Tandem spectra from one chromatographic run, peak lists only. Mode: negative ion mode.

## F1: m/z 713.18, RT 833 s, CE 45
713.18:999 669.19:359 106.73:300 101.06:266 106.31:258 173.24:252 288.89:250 468.25:238 142.55:222 473.50:220

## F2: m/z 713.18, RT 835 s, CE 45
713.18:999 669.19:220 592.73:192 540.55:162 242.01:155 240.98:150 476.03:149 194.75:144 360.56:143 133.32:142

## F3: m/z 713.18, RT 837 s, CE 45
713.18:999 669.19:502 172.38:454 386.40:402 404.73:380 225.30:349 646.61:319 185.37:307 419.72:304 157.08:303

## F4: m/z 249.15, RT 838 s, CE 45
161.17:999 243.31:980 223.21:928 131.58:919 115.40:877 227.90:857 158.50:801 144.76:790 108.70:772

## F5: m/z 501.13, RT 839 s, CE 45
501.13:999 160.21:317 414.94:306 276.18:293 362.54:263 107.51:257 107.14:247 420.97:245 173.13:241 180.81:240

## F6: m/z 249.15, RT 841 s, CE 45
249.15:999 237.34:520 141.82:504 210.79:481 190.92:471 111.67:431

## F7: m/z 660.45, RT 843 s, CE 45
483.94:999 301.18:968 660.41:958 256.27:910 138.15:904 110.47:824 246.43:755

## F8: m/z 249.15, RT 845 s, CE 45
118.42:999 141.26:941 178.47:897 102.46:857 144.49:814 222.45:813 102.01:756 114.51:739 240.36:735

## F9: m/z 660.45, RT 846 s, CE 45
221.02:999 222.09:951 432.44:897 349.34:879 237.45:860 642.51:837 346.36:815 202.10:791 189.38:791 168.33:777

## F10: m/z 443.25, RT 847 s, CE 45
256.67:999 349.95:970 359.16:947 131.31:848 133.79:821 412.33:785 320.36:773 422.02:752 124.88:743 414.07:725

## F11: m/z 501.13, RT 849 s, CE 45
501.14:999 146.68:267 445.27:251 136.71:243 280.28:240 464.10:235 163.47:234 220.15:230 492.27:228 171.92:226

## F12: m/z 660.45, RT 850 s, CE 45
174.49:999 481.78:998 588.95:971 245.23:962 363.09:956 140.03:925 211.77:921 258.91:884 138.41:878 265.48:871

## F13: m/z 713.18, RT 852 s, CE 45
713.18:999 669.19:372 407.08:185 167.88:168 175.49:156 177.39:155 109.89:153 156.86:146 155.09:144 615.14:139

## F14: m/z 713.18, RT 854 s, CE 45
713.18:999 669.19:502 230.90:237 175.02:229 146.69:204 417.77:200 495.17:198 119.47:198 384.79:192 100.09:191

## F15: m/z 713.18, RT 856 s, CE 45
713.18:999 669.18:325 522.78:282 257.71:280 626.29:270 170.84:254 141.33:253 198.38:245 427.13:230 230.72:219

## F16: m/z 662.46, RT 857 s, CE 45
616.46:999 662.47:957 110.16:810 334.99:752 316.47:741 111.43:732 121.28:725 120.29:719 244.75:716 318.59:675

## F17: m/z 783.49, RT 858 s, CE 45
725.74:999 480.86:939 212.22:913 130.54:910 560.84:909 134.36:892 297.42:857 360.04:833 144.96:821 755.86:818

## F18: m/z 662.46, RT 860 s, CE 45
662.47:999 616.46:757 329.06:361 270.82:321 105.72:309 209.54:309 595.22:303 412.62:303 129.79:301 288.40:298

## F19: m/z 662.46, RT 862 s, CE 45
616.46:999 662.47:894 374.01:549 290.78:472 629.56:455 122.19:449 578.11:417 137.30:411 156.12:408 142.36:406

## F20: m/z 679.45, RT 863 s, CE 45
116.77:999 152.19:912 163.27:907 238.26:903 184.48:891 121.76:867 109.89:861 236.91:847 130.71:825 675.26:823

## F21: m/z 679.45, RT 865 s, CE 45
514.82:999 171.05:990 132.94:924 207.43:893 125.45:883 446.43:880 557.91:874 439.99:866 191.63:852 437.74:831

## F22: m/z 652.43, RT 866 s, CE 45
652.44:999 135.94:363 285.07:360 133.17:356 630.93:353 346.13:339 149.99:338 342.68:333 134.82:324 108.38:324

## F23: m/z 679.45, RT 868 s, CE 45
138.74:999 220.82:986 111.83:978 595.74:952 431.55:883 592.66:845 527.57:821 118.83:804

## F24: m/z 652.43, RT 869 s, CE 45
652.43:999 183.45:424 123.71:418 379.33:399 136.36:367 388.33:362 503.46:359 224.36:324

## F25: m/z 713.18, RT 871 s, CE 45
713.18:999 669.20:495 133.23:269 239.63:269 202.78:262 222.28:262 294.31:259 163.30:249 545.84:242 125.47:238

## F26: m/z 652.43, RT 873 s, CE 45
617.52:999 211.40:975 295.42:955 162.45:920 560.67:883 267.11:872 548.06:817 170.90:803 129.60:778 101.82:762

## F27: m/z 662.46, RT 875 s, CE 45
662.46:999 484.40:560 463.18:471 523.69:461 156.54:438 326.41:435 501.56:420 126.03:409 139.60:407 124.91:405

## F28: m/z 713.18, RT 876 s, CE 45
713.18:999 669.19:454 351.65:357 499.50:344 235.32:326 361.08:324 179.80:298 214.89:296 503.10:293 290.91:292

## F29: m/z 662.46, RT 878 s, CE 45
296.99:999 206.06:909 462.06:892 141.02:888 107.85:887 106.59:877 121.85:865 533.16:841 184.79:811 311.99:799

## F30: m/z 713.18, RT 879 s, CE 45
713.18:999 669.19:295 430.91:213 213.86:203 327.12:197 644.89:192 456.82:186 157.75:175 173.72:172 650.34:171

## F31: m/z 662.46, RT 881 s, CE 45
140.23:999 190.49:816 390.77:737 115.67:708 199.76:702 466.15:700 163.46:699 154.04:687 208.87:683 101.84:673

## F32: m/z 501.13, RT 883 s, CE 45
501.13:999 116.41:249 131.72:245 100.34:237 378.13:231 125.75:230 278.78:225 342.65:223 158.18:223 326.20:214

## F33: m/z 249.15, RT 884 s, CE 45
125.51:999 173.82:954 157.17:869 141.49:863 104.94:839 152.52:836 222.25:821 197.61:820 102.13:782 107.63:764

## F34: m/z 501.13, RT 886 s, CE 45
501.13:999 419.71:357 295.18:328 441.22:322 427.97:315 100.49:315 183.32:311 203.75:297 133.46:294 113.98:278

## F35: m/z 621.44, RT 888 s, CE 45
621.44:999 122.92:753 246.41:744 310.32:709 195.42:706 157.76:678 179.40:663 121.31:662 566.42:661 570.16:656

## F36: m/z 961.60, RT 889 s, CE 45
204.68:999 386.97:983 168.23:970 128.35:967 294.61:927 119.35:911 136.86:846 237.86:843 239.02:833 845.42:823

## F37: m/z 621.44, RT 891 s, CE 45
621.45:999 142.05:389 156.49:365 113.55:357 554.31:351 371.66:350 497.76:343 298.40:342 334.53:335 133.74:333

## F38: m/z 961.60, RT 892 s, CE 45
829.63:999 253.21:961 222.00:944 768.29:914 122.07:897 752.86:891 100.53:871 133.80:856 240.78:851 125.05:844

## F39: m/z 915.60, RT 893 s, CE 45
915.60:999 193.88:370 132.79:347 344.41:344 119.78:343 581.44:337 332.46:332 709.04:325 256.34:324 737.81:321

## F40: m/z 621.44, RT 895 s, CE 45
621.44:999 345.59:347 176.81:336 416.50:323 140.21:319 196.04:309 142.75:307 504.54:295 140.51:288 145.24:286

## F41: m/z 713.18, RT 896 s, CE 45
713.18:999 669.20:282 122.33:207 109.33:195 112.44:187 270.17:185 177.70:185 320.91:179 670.17:178 226.60:177

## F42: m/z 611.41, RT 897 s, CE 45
611.39:999 122.47:797 102.52:773 136.51:753 588.91:724 380.53:716 315.37:708 182.37:708 305.98:702 126.99:675

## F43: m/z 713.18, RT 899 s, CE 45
713.18:999 669.19:392 670.20:270 103.75:224 316.46:221 256.75:211 484.74:210 346.77:203 319.77:202 220.57:198

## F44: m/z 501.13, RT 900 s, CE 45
501.13:999 275.99:230 161.43:226 239.71:224 103.39:213 495.03:211 135.07:211 124.19:210 117.91:210 234.05:207

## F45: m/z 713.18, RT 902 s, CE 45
713.18:999 669.18:457 271.25:273 137.89:273 218.12:261 419.41:258 351.02:256 121.06:251 402.72:248 291.27:241

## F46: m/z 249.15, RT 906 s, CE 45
153.13:999 178.18:973 119.26:952 118.01:899 176.58:876 204.64:849 167.57:816 132.72:812

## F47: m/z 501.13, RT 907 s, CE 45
501.14:999 361.44:204 324.45:197 242.92:195 322.39:184 152.66:171 129.39:170 272.54:170 217.61:166 490.39:154

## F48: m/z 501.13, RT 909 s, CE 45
501.13:999 396.83:331 372.76:318 223.07:310 322.68:306 112.77:304 183.58:302 143.43:291 104.21:290 245.87:287

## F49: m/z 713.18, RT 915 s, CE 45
713.18:999 669.19:477 614.88:247 667.47:227 103.39:227 144.84:221 179.60:218 124.08:217 153.63:215 103.24:214

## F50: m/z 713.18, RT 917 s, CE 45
713.18:999 669.20:260 418.16:219 338.73:213 101.26:205 133.89:204 540.98:202 277.24:191 209.92:184 222.63:182

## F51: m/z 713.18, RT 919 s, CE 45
713.18:999 669.19:435 618.89:234 114.28:233 149.17:225 139.39:206 370.88:204 318.60:203 242.93:198 248.19:195

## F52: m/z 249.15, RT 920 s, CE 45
221.52:999 159.29:911 131.62:857 245.80:800 180.97:784 151.61:736

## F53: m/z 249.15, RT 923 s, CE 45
249.15:999 104.72:453 113.63:441 207.29:433 157.94:420 141.56:413 123.88:406 121.00:400 243.94:390 117.58:374

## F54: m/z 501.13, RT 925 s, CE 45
501.13:999 366.70:279 240.81:264 378.07:260 107.92:255 109.19:250 419.02:246 276.95:245 116.40:243 277.70:242

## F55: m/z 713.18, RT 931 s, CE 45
713.18:999 669.20:361 394.93:304 197.14:294 203.69:286 361.77:284 394.37:271 364.60:270 195.83:269 254.55:269

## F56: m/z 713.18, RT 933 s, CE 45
713.18:999 669.19:351 488.42:340 241.38:271 546.79:252 109.06:246 294.93:243 228.91:231 192.00:216 493.57:213

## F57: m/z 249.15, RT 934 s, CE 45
249.15:999 191.79:405 179.19:388 192.78:380 223.63:356 153.08:347 152.80:338

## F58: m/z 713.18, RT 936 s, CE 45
713.18:999 100.96:242 173.75:235 117.86:225 319.50:221 202.30:206 122.05:202 271.61:199 137.11:194 244.00:192

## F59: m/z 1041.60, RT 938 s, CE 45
963.65:999 672.30:916 110.18:913 856.79:889 316.85:882 826.10:874 246.83:859 473.15:823 619.67:823 271.36:811

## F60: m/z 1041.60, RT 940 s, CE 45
188.50:999 522.42:842 515.53:830 772.32:815 193.16:799 281.12:788 263.30:776 305.54:776 241.43:744 308.37:729

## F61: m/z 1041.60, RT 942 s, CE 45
163.81:999 303.32:902 1004.99:846 213.92:829 263.97:761 822.12:755 394.56:754 330.36:742 335.27:737 390.92:713

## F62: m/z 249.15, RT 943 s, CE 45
249.15:999 117.95:613 116.82:560 175.62:500 122.38:480 165.40:466 137.39:454

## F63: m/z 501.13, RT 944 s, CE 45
501.13:999 149.66:277 106.99:276 454.64:243 374.75:234 343.12:230 380.39:229 218.19:228 108.56:221 171.86:219

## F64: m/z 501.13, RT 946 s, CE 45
501.14:999 125.40:258 292.22:240 254.99:231 244.45:230 257.76:229 417.38:226 157.26:224 104.42:221 243.12:215

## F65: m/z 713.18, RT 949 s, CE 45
713.17:999 182.90:348 115.20:342 109.18:339 120.01:333 326.47:331 150.57:326 112.07:323 173.11:321 207.09:320

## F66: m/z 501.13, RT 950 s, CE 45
501.14:999 316.64:287 356.86:280 307.76:278 361.19:268 133.31:263 383.95:259 362.86:255 254.22:255 395.70:253

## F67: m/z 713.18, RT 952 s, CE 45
713.18:999 195.87:322 669.22:319 184.76:305 452.32:299 145.99:296 628.75:290 101.80:280 440.87:280 153.43:278

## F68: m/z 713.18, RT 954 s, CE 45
713.18:999 186.77:308 335.22:296 194.67:282 240.75:277 652.73:275 140.36:273 152.18:269 236.11:262 158.05:260

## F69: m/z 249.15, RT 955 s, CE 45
167.76:999 107.02:650 210.75:649 107.11:639 168.32:621 154.99:613 122.11:594 152.55:564 112.69:550

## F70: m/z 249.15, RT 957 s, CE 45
232.22:999 115.45:964 106.48:925 105.30:863 100.65:824 144.39:819 147.58:786 203.87:776

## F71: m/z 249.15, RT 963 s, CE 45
204.23:999 113.11:867 162.36:843 162.81:824 100.35:806 201.25:731 108.00:693 109.05:679 120.17:676

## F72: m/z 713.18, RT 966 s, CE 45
713.18:999 669.19:256 414.56:230 473.12:215 185.60:212 516.35:196 146.62:193 382.40:187 226.75:183 292.21:180

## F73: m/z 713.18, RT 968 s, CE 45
713.18:999 669.20:464 559.88:318 670.19:290 133.48:287 123.26:282 307.81:264 162.20:260 106.85:253 338.02:252

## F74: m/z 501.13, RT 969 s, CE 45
501.13:999 100.80:285 135.86:275 136.99:247 186.74:233 140.85:230 126.48:199

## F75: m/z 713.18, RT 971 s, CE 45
713.17:999 669.19:318 137.15:283 439.75:273 299.38:265 246.41:249 126.46:246 235.86:236 148.13:231 181.43:229

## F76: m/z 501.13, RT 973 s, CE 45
501.13:999 148.41:400 105.01:357 267.81:355 211.30:350 125.33:340 132.61:338 103.44:334 144.85:334 145.57:330

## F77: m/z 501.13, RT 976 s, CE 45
501.13:999 107.02:450 368.90:436 250.53:406 156.00:399 339.26:388 203.82:375 151.46:372 199.38:370 383.99:360

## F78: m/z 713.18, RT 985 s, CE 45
713.19:999 623.07:285 157.36:272 324.80:262 187.52:261 149.92:259 205.25:258 197.10:254 143.15:254 137.93:249

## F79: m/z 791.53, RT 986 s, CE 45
791.55:999 105.80:657 220.33:582 124.63:516 322.00:508 592.01:506 308.85:504 531.17:480 130.28:470 193.98:465

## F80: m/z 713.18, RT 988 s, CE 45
713.18:999 669.19:288 265.17:217 124.21:213 160.21:211 122.36:203 670.18:190 114.46:187 542.92:186 473.70:183

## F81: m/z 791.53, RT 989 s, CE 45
791.54:999 284.78:629 372.89:563 587.90:549 231.95:548 321.29:548 110.73:537 129.33:537 165.96:537 104.47:536

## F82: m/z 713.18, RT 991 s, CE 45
713.18:999 669.20:371 111.79:348 276.59:332 670.19:325 328.26:320 372.17:315 130.91:300 667.90:292 496.24:292

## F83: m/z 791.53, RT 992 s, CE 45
791.53:999 134.10:761 590.14:721 238.19:692 368.92:682 751.15:677 110.33:670 164.21:662 229.55:650 507.59:646

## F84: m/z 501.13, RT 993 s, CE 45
501.13:999 285.97:260 153.85:217 361.17:213 300.69:211 207.47:201 219.43:200 191.62:197 210.46:196 116.17:195

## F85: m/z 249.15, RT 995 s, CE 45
123.60:999 247.15:924 164.22:890 129.86:862 219.49:856 126.67:816

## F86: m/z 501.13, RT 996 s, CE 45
501.13:999 267.53:283 318.97:281 394.53:280 142.88:279 116.80:253 167.77:250 240.05:246 260.94:245 410.12:244

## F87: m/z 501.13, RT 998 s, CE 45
501.14:999 163.98:344 458.48:319 408.39:315 322.30:310 264.57:309 313.87:299 460.91:298 195.55:294 214.16:291

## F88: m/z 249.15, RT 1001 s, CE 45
160.09:999 214.67:809 179.39:774 164.35:770 194.12:767 180.03:742 160.41:727 191.70:714 192.50:697 191.87:696

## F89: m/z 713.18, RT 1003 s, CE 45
713.18:999 669.19:424 106.21:259 182.98:244 264.97:226 224.36:208 352.68:207 555.62:204 608.40:204 129.99:201

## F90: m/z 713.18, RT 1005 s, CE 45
713.18:999 669.19:311 670.20:228 204.46:222 231.66:222 215.29:220 174.59:215 148.59:214 599.84:202 162.96:200

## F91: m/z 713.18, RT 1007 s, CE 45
713.18:999 669.20:347 151.41:233 507.39:205 346.77:202 308.45:195 596.26:193 581.12:190 261.73:188 211.24:186

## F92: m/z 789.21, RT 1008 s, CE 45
789.21:999 176.64:388 172.71:337 500.80:295 492.63:290 211.34:290 157.32:289 199.07:287 150.09:285 518.00:280

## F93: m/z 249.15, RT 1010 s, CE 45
223.35:999 142.15:998 228.61:874 123.29:844 206.02:830 174.99:804 111.39:790 146.03:773 133.81:767 239.48:742

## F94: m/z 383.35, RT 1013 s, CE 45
383.35:999 356.84:178 288.38:176 223.16:165 217.47:165 204.96:162 154.49:155 136.50:150 210.98:150 102.61:144

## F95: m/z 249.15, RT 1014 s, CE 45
249.15:999 197.81:476 218.26:470 100.74:458 223.05:445 168.89:427 145.14:425 125.04:396 208.18:396

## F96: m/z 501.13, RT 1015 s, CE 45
501.13:999 251.34:342 344.57:332 374.87:314 206.85:313 362.10:305 124.10:297 316.55:282 289.99:280 203.00:269

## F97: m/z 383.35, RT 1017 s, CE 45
383.35:999 337.35:154 281.88:89 340.60:87 171.89:83 105.93:79 203.41:75 285.75:75 103.77:75 197.38:74

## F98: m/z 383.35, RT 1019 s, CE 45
383.35:999 337.35:217 151.31:186 187.07:182 155.89:181 356.84:181 146.05:171 137.02:170 180.27:166 164.07:160

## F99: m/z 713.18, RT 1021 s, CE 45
713.18:999 669.19:357 116.14:246 208.12:230 621.18:229 188.25:224 122.70:215 649.90:212 307.10:205 514.39:205

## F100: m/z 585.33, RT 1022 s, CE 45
159.08:999 585.33:679 159.16:462 127.66:458 490.41:455 106.39:428 180.03:422 536.14:405 112.68:405 349.01:395

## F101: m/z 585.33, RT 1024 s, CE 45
159.08:999 585.33:548 499.84:291 225.31:290 194.81:282 141.49:275 244.30:271 538.76:270 127.83:269 169.73:257

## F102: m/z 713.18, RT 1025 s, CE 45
713.18:999 272.73:254 653.95:233 153.48:227 689.26:217 113.74:208 130.05:206 161.97:205 229.84:204 106.11:198

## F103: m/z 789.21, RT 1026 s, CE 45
789.20:999 461.00:394 160.39:357 330.99:332 446.11:330 152.97:325 754.33:324 378.71:320 756.68:299 400.18:295

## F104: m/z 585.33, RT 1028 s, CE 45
159.08:999 585.34:411 345.94:370 115.48:306 489.32:299 169.42:297 127.10:295 360.33:289 487.81:288 218.26:286

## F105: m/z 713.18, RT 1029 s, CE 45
713.18:999 669.19:573 102.64:308 190.54:291 143.28:266 226.27:248 557.33:236 143.65:228 340.57:228 171.87:226

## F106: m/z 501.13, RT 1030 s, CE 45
501.13:999 406.79:280 348.46:270 182.50:269 231.66:268 172.81:254 218.12:252 296.55:250 365.07:248 228.41:239

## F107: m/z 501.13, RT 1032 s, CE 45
501.13:999 480.28:250 101.07:240 123.40:234 112.64:230 144.26:230 174.98:221 495.11:214 443.47:211 337.28:208

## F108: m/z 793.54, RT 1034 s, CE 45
793.55:999 163.37:306 120.08:299 123.20:294 133.72:294 313.27:288 103.09:288 312.88:287 184.29:283 600.32:282

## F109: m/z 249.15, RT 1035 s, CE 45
126.10:999 115.22:974 237.64:968 168.09:967 162.27:872 162.00:808 228.43:759

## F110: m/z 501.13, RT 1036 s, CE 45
501.13:999 296.68:326 431.35:315 286.46:289 297.87:273 266.23:258 442.65:255 203.30:249 479.07:247 188.75:245

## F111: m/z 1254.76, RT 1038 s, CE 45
1129.33:999 244.65:918 189.24:907 148.14:863 503.31:830 210.84:827 176.57:808 152.96:793 582.79:758 303.98:750

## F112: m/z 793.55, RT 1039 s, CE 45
793.55:999 158.20:452 532.23:420 174.25:395 652.10:394 232.85:390 476.66:386 135.81:383 109.25:382 127.74:375

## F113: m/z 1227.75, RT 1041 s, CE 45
1129.32:999 373.96:741 526.02:716 483.27:689 500.19:681 136.75:663 1096.36:659 136.10:632 519.26:627 430.55:616

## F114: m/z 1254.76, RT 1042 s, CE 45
1129.28:999 283.71:830 533.29:741 243.61:688 125.49:687 240.34:670 1082.27:659 152.24:654 280.02:632 188.63:632

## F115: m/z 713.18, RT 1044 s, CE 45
713.18:999 669.19:472 138.04:254 522.18:242 238.90:230 415.76:217 286.42:214 131.10:211 101.05:206 665.02:201

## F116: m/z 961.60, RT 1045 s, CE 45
121.44:999 241.45:959 122.65:948 863.59:854 169.26:790 942.10:786 266.70:757 151.39:717 187.50:685 179.04:630

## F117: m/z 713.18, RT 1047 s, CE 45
713.18:999 669.18:653 436.95:499 188.07:423 502.74:405 176.49:401 189.86:400 410.57:397 107.50:382 249.26:379

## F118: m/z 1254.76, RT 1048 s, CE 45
1129.34:999 222.67:758 199.15:683 283.17:682 760.68:675 129.03:667 154.15:655 390.16:638 870.94:626 269.49:625

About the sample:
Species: Hevea collina
Mass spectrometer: Thermo LTQ XL
Study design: Latex lipidomes of six Hevea species and varieties were compared to find lipid differences that may underlie latex properties. H. brasiliensis was compared with related Hevea species, using three biological replicates per sample.
Material: latex
Method: negative mode, reversed phase C18
This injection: species: H. collina; chromatography: Reversed phase; CERI L-column3 C18 Metal-Free column (100 x 2mm, 2µm)
Data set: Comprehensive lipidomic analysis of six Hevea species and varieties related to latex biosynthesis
